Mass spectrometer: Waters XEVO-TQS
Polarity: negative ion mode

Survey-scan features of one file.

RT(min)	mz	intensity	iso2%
3.36	135.735	4.0e6	-
3.36	237.300	3.0e6	-
3.36	333.029	2.5e6	-
3.36	225.453	2.5e6	-
3.36	231.344	2.3e6	-
3.36	253.949	2.3e6	-
3.36	225.197	2.1e6	-
3.36	325.025	2.1e6	-
3.36	112.808	1.6e6	-
3.36	159.750	1.6e6	-
3.36	328.483	1.6e6	-
3.36	232.113	1.4e6	-
3.36	242.166	1.2e6	-
3.40	59.395	6.9e6	-
3.40	61.573	2.6e6	-
3.40	61.957	2.6e6	-
3.40	255.037	2.1e6	-
3.40	62.213	1.9e6	-
3.40	132.213	1.9e6	-
3.40	156.932	1.8e6	-
3.40	221.355	1.7e6	-
3.40	238.644	1.6e6	-
3.40	61.509	1.5e6	-
3.40	156.868	1.4e6	-
3.40	256.190	1.4e6	-
3.40	328.547	1.2e6	-
3.40	278.794	1.1e6	-
3.40	324.641	1.0e6	-
3.43	137.208	6.5e6	-
3.43	135.671	3.5e6	-
3.43	334.502	3.5e6	-
3.43	135.927	3.5e6	-
3.43	62.277	2.2e6	-
3.43	237.364	2.2e6	-
3.43	134.198	2.1e6	-
3.43	141.178	2.1e6	-
3.43	62.021	2.0e6	-
3.43	178.642	1.9e6	-
3.43	331.108	1.8e6	-
3.43	222.123	1.8e6	-
3.43	137.336	1.8e6	-
3.43	257.535	1.6e6	-
3.43	331.172	1.5e6	-
3.43	159.878	1.5e6	-
3.43	225.005	1.2e6	-
3.43	226.670	1.2e6	-
3.43	180.627	1.2e6	-
3.47	133.237	1.1e7	-
3.47	135.287	8.9e6	-
3.47	135.351	5.5e6	-
3.47	330.660	4.1e6	-
3.47	61.765	3.1e6	-
3.47	334.374	2.9e6	-
3.47	217.512	1.8e6	-
3.47	180.883	1.7e6	-
3.47	334.246	1.5e6	-
3.47	225.261	1.5e6	-
3.47	226.157	1.3e6	-
3.50	138.617	1.8e6	-
3.50	227.118	1.7e6	-
3.53	225.325	1.8e6	-
3.53	213.222	1.6e6	-
3.53	182.868	1.2e6	-
3.57	216.488	2.8e6	-
3.57	225.837	2.1e6	-
3.57	159.110	2.1e6	-
3.60	238.580	1.8e6	-
3.60	257.983	1.4e6	-
3.64	202.784	3.6e6	-
3.64	257.663	2.7e6	-
3.64	178.770	1.4e6	-
3.64	138.937	1.1e6	-
3.67	159.814	2.3e6	-
3.67	224.684	1.9e6	-
3.67	258.111	1.5e6	-
3.70	61.573	2.9e6	-
3.70	157.253	1.8e6	-
3.70	238.516	1.8e6	-
3.70	255.101	1.6e6	-
3.70	140.794	1.5e6	-
3.70	238.452	1.3e6	-
3.74	135.287	8.8e6	-
3.74	231.216	7.9e6	-
3.74	58.242	3.8e6	-
3.74	61.637	3.6e6	-
3.74	224.236	2.6e6	-
3.74	189.336	2.6e6	-
3.74	62.149	2.3e6	-
3.74	181.203	2.2e6	-
3.74	253.821	2.1e6	-
3.74	225.005	2.0e6	-
3.74	217.512	2.0e6	-
3.74	239.028	1.8e6	-
3.74	61.509	1.8e6	-
3.74	188.632	1.7e6	-
3.74	257.791	1.7e6	-
3.74	178.578	1.7e6	-
3.74	253.757	1.6e6	-
3.74	226.798	1.5e6	-
3.74	212.774	1.4e6	-
3.74	156.740	1.4e6	-
3.74	178.514	1.4e6	-
3.77	133.301	6.4e6	-
3.77	58.306	2.9e6	-
3.77	137.336	2.8e6	-
3.77	334.950	2.6e6	-
3.77	225.389	2.6e6	-
3.77	222.123	2.0e6	-
3.77	335.078	2.0e6	-
3.77	226.926	2.0e6	-
3.77	156.612	1.6e6	-
3.77	224.749	1.6e6	-
3.77	159.942	1.6e6	-
3.77	324.513	1.6e6	-
3.77	180.627	1.5e6	-
3.77	139.129	1.4e6	-
3.77	180.563	1.4e6	-
3.77	155.331	1.2e6	-
3.77	140.986	1.2e6	-
3.77	156.484	1.2e6	-
3.81	137.080	7.8e6	-
3.81	59.395	6.5e6	-
3.81	133.365	4.6e6	-
3.81	58.370	3.6e6	-
3.81	61.765	3.6e6	-
3.81	61.957	3.0e6	-
3.81	62.277	2.7e6	-
3.81	62.213	2.7e6	-
3.81	62.085	2.5e6	-
3.81	157.060	2.5e6	-
3.81	157.189	2.4e6	-
3.81	225.517	2.1e6	-
3.81	224.941	1.9e6	-
3.81	226.157	1.9e6	-
3.81	225.773	1.4e6	-
3.81	189.784	1.4e6	-
3.81	212.838	1.4e6	-
3.81	231.408	1.4e6	-
3.81	254.845	1.3e6	-
3.81	156.548	1.3e6	-
3.81	335.206	1.3e6	-
3.84	135.351	5.8e6	-
3.84	156.100	4.9e6	-
3.84	221.483	3.4e6	-
3.84	202.592	3.0e6	-
3.84	156.228	2.3e6	-
3.84	157.317	2.0e6	-
3.84	212.966	2.0e6	-
3.84	180.947	1.9e6	-
3.84	324.897	1.6e6	-
3.84	182.740	1.2e6	-
3.84	158.790	1.2e6	-
3.87	221.675	2.2e6	-
3.87	253.564	1.6e6	-
3.87	328.419	1.5e6	-
3.87	331.044	1.5e6	-
3.87	213.222	1.4e6	-
3.87	182.932	1.4e6	-
3.87	138.553	1.4e6	-
3.91	156.868	1.6e6	-
3.94	202.528	2.0e6	-
3.98	257.406	1.8e6	-
3.98	239.093	1.2e6	-
4.01	328.547	2.2e6	-
4.01	224.172	2.2e6	-
4.01	225.709	1.9e6	-
4.01	159.878	1.8e6	-
4.01	247.161	1.4e6	-
4.04	330.340	2.3e6	-
4.04	226.734	1.8e6	-
4.04	246.713	1.6e6	-
4.04	141.050	1.6e6	-
4.04	278.794	1.2e6	-
4.08	180.883	2.0e6	-
4.08	59.459	1.7e6	-
4.08	235.442	1.6e6	-
4.08	188.760	1.5e6	-
4.08	157.125	1.4e6	-
4.08	234.034	1.4e6	-
4.11	135.287	9.1e6	-
4.11	58.434	9.1e6	-
4.11	169.036	5.9e6	-
4.11	58.370	5.6e6	-
4.11	135.351	4.7e6	-
4.11	155.780	3.1e6	-
4.11	61.637	2.4e6	-
4.11	135.415	2.3e6	-
4.11	181.011	2.3e6	-
4.11	334.822	1.8e6	-
4.11	322.976	1.8e6	-
4.11	179.154	1.8e6	-
4.11	178.962	1.5e6	-
4.11	334.566	1.4e6	-
4.11	238.900	1.3e6	-
4.11	225.517	1.3e6	-
4.11	231.856	1.2e6	-
4.15	59.395	5.8e6	-
4.15	62.085	2.5e6	-
4.15	132.213	1.9e6	-
4.15	62.277	1.5e6	-
4.15	221.995	1.5e6	-
4.18	137.272	6.2e6	-
4.18	58.306	4.7e6	-
4.18	231.280	3.7e6	-
4.18	133.365	3.4e6	-
4.18	324.449	2.1e6	-
4.18	188.568	1.6e6	-
4.18	189.144	1.5e6	-
4.18	257.727	1.4e6	-
4.18	139.001	1.3e6	-
4.21	225.773	2.4e6	-
4.21	334.374	2.3e6	-
4.21	178.514	2.2e6	-
4.21	225.581	1.9e6	-
4.21	253.885	1.9e6	-
4.21	202.464	1.8e6	-
4.21	159.686	1.6e6	-
4.21	156.868	1.6e6	-
4.21	322.912	1.5e6	-
4.25	225.837	1.9e6	-
4.25	276.809	1.6e6	-
4.25	138.489	1.5e6	-
4.25	178.578	1.5e6	-
4.25	180.755	1.4e6	-
4.28	224.877	2.5e6	-
4.32	181.139	1.7e6	-
4.32	236.147	1.4e6	-
4.35	222.059	2.9e6	-
4.35	254.845	2.6e6	-
4.35	255.037	1.9e6	-
4.35	283.212	1.0e6	-
4.38	213.158	2.7e6	-
4.38	226.542	2.0e6	-
4.38	188.824	1.5e6	-
4.38	253.436	1.3e6	-
4.42	233.585	2.0e6	-
4.42	325.025	1.9e6	-
4.42	189.848	1.8e6	-
4.42	189.016	1.2e6	-
4.45	137.208	7.0e6	-
4.45	234.098	2.7e6	-
4.45	255.165	2.4e6	-
4.45	334.182	2.3e6	-
4.45	132.213	2.2e6	-
4.45	188.888	2.2e6	-
4.45	239.028	2.1e6	-
4.45	276.681	2.0e6	-
4.45	224.300	2.0e6	-
4.45	256.190	1.9e6	-
4.45	138.809	1.5e6	-
4.49	135.287	1.1e7	-
4.49	58.434	9.9e6	-
4.49	237.107	8.0e6	-
4.49	133.301	6.6e6	-
4.49	135.351	6.0e6	-
4.49	332.581	4.9e6	-
4.49	330.276	2.7e6	-
4.49	325.089	2.7e6	-
4.49	330.340	2.6e6	-
4.49	58.242	2.4e6	-
4.49	203.360	2.3e6	-
4.49	58.178	2.0e6	-
4.49	138.553	1.3e6	-
4.52	332.773	4.1e6	-
4.52	137.336	3.9e6	-
4.52	235.378	3.9e6	-
4.52	330.532	3.8e6	-
4.52	61.829	3.7e6	-
4.52	58.306	3.5e6	-
4.52	332.261	3.1e6	-
4.52	62.021	3.0e6	-
4.52	330.980	2.9e6	-
4.52	335.014	2.5e6	-
4.52	324.449	2.3e6	-
4.52	156.292	2.3e6	-
4.52	62.149	2.1e6	-
4.52	225.837	2.1e6	-
4.52	226.029	2.0e6	-
4.52	180.691	1.9e6	-
4.52	331.044	1.8e6	-
4.52	325.217	1.8e6	-
4.52	157.253	1.7e6	-
4.52	180.627	1.5e6	-
4.55	235.250	1.1e7	-
4.55	233.329	5.8e6	-
4.55	61.957	4.0e6	-
4.55	133.365	3.5e6	-
4.55	330.660	3.3e6	-
4.55	330.852	3.1e6	-
4.55	61.701	3.0e6	-
4.55	62.213	2.6e6	-
4.55	238.708	2.4e6	-
4.55	331.108	2.3e6	-
4.55	335.078	2.2e6	-
4.55	226.157	2.1e6	-
4.55	187.991	2.0e6	-
4.55	156.932	1.9e6	-
4.55	278.666	1.8e6	-
4.55	335.142	1.4e6	-
4.55	160.198	1.2e6	-
4.59	136.311	6.3e6	-
4.59	332.453	4.6e6	-
4.59	135.927	3.9e6	-
4.59	332.965	3.4e6	-
4.59	330.596	3.2e6	-
4.59	225.133	2.3e6	-
4.59	334.246	2.2e6	-
4.59	225.453	2.1e6	-
4.59	168.395	2.0e6	-
4.59	221.419	1.9e6	-
4.59	338.728	1.9e6	-
4.59	334.310	1.8e6	-
4.59	147.198	1.4e6	-
4.59	179.154	1.3e6	-
4.62	334.886	2.6e6	-
4.62	189.656	1.5e6	-
4.62	190.040	1.5e6	-
4.66	155.331	1.8e6	-
4.66	239.093	1.6e6	-
4.69	223.340	2.3e6	-
4.72	328.995	2.2e6	-
4.72	246.777	1.5e6	-
4.76	236.211	2.9e6	-
4.76	238.580	2.5e6	-
4.76	276.873	1.7e6	-
4.76	238.900	1.7e6	-
4.79	236.723	8.7e6	-
4.79	332.325	4.4e6	-
4.79	182.932	3.0e6	-
4.79	335.078	2.9e6	-
4.79	330.788	2.7e6	-
4.79	246.649	2.1e6	-
4.79	254.973	1.8e6	-
4.79	238.772	1.6e6	-
4.79	324.257	1.5e6	-
4.83	59.331	1.0e7	-
4.83	168.972	8.5e6	-
4.83	136.247	5.4e6	-
4.83	330.404	5.3e6	-
4.83	133.365	4.5e6	-
4.83	237.235	4.2e6	-
4.83	330.212	3.9e6	-
4.83	169.420	3.5e6	-
4.83	137.336	3.5e6	-
4.83	213.030	3.1e6	-
4.83	328.803	2.6e6	-
4.83	221.355	2.5e6	-
4.83	157.317	2.5e6	-
4.83	225.325	2.4e6	-
4.83	276.489	2.3e6	-
4.83	323.040	2.0e6	-
4.86	236.851	9.3e6	-
4.86	59.395	5.6e6	-
4.86	332.645	5.0e6	-
4.86	137.272	4.6e6	-
4.86	332.517	4.5e6	-
4.86	233.393	4.0e6	-
4.86	61.637	3.3e6	-
4.86	334.822	3.1e6	-
4.86	183.124	3.0e6	-
4.86	237.300	2.6e6	-
4.86	58.242	2.5e6	-
4.86	226.477	2.4e6	-
4.86	183.188	2.3e6	-
4.86	156.356	2.2e6	-
4.86	328.675	2.0e6	-
4.86	322.720	1.9e6	-
4.86	134.198	1.8e6	-
4.86	159.750	1.8e6	-
4.86	225.709	1.8e6	-
4.86	225.261	1.7e6	-
4.86	222.123	1.6e6	-
4.86	322.528	1.5e6	-
4.86	235.442	1.5e6	-
4.89	137.016	1.1e7	-
4.89	235.314	7.1e6	-
4.89	61.765	5.1e6	-
4.89	328.419	2.2e6	-
4.89	180.883	2.2e6	-
4.89	159.622	2.0e6	-
4.89	226.670	2.0e6	-
4.89	278.986	2.0e6	-
4.93	233.265	1.0e7	-
4.93	133.301	9.1e6	-
4.93	135.351	5.9e6	-
4.93	231.280	5.5e6	-
4.93	62.085	4.0e6	-
4.93	334.438	4.0e6	-
4.93	332.709	3.8e6	-
4.93	334.566	3.6e6	-
4.93	333.093	3.2e6	-
4.93	334.758	3.0e6	-
4.93	231.344	2.9e6	-
4.93	334.502	2.8e6	-
4.93	334.630	2.8e6	-
4.93	183.252	2.7e6	-
4.93	335.014	2.6e6	-
4.93	334.950	2.5e6	-
4.93	334.694	2.5e6	-
4.93	326.690	2.3e6	-
